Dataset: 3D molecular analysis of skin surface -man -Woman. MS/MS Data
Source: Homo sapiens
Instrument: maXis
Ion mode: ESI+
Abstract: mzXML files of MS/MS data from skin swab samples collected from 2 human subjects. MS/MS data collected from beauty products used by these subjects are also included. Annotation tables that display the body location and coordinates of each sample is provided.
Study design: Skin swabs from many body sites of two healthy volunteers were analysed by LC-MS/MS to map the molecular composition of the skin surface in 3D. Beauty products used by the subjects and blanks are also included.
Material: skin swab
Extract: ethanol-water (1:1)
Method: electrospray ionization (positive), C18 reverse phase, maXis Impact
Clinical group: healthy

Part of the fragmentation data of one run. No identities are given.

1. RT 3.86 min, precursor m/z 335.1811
143.099 12
155.205 19
173.996 15
250.144 15
271.145 14
274.132 20
277.208 13
297.122 14
299.139 11
301.212 17
319.275 15
333.169 32
333.206 16
335.183 100

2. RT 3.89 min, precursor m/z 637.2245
151.070 18
168.073 18
223.011 18
237.136 18
250.160 27
333.203 20
395.107 20
433.741 19
446.155 18
467.226 24
576.399 25
613.725 18
635.219 27
637.225 100

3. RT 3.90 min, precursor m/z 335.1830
114.952 21
137.053 20
151.006 22
159.111 19
167.068 20
173.063 18
181.068 22
181.985 17
184.082 24
212.975 27
220.176 20
296.128 18
320.143 21
335.181 100

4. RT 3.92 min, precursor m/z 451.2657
233.163 40
251.174 33
272.096 33
282.712 32
312.157 38
325.686 39
331.113 33
413.221 33
419.145 33
433.231 38
448.221 34
449.251 100
449.281 35
451.270 78

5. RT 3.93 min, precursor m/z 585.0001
195.074 41
318.202 44
369.076 57
395.220 45
417.163 41
490.469 54
522.641 46
542.693 50
564.630 51
564.967 46
582.364 76
583.311 100
583.344 76
583.378 59

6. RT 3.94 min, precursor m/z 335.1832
125.019 6
167.066 6
177.134 6
217.148 6
237.099 6
259.044 7
277.146 12
277.211 6
280.195 6
295.098 6
300.176 6
333.135 8
333.206 19
335.183 100

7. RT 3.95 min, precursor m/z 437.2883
123.039 25
155.103 30
221.072 25
275.144 23
277.016 23
296.090 27
298.069 21
362.003 24
377.233 23
419.267 24
435.134 22
435.240 100
435.276 40
437.284 84

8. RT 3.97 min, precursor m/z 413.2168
111.076 21
132.055 18
135.084 19
191.075 19
243.159 19
263.124 27
291.068 18
305.165 18
311.236 20
326.117 17
348.088 18
411.157 19
411.204 32
413.214 100

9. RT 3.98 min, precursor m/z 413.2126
162.067 23
182.111 22
211.126 17
263.118 17
285.133 19
314.376 18
349.084 18
367.109 20
392.257 17
393.245 19
397.242 17
411.275 19
411.341 25
413.214 100

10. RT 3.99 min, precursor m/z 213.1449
123.088 8
123.112 10
135.112 9
143.845 11
161.073 12
193.125 11
195.118 12
211.059 9
211.095 10
213.143 100

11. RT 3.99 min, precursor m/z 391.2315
161.053 24
167.071 31
171.097 27
231.128 30
232.125 23
299.194 23
343.212 26
357.248 40
371.181 23
373.222 100
374.241 29
375.226 27
383.673 34
389.197 45

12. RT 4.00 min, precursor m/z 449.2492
100.124 52
133.100 54
207.074 57
280.228 55
289.224 49
325.662 49
335.194 59
359.067 51
430.242 72
434.712 52
447.151 55
447.239 96
447.280 69
449.252 100
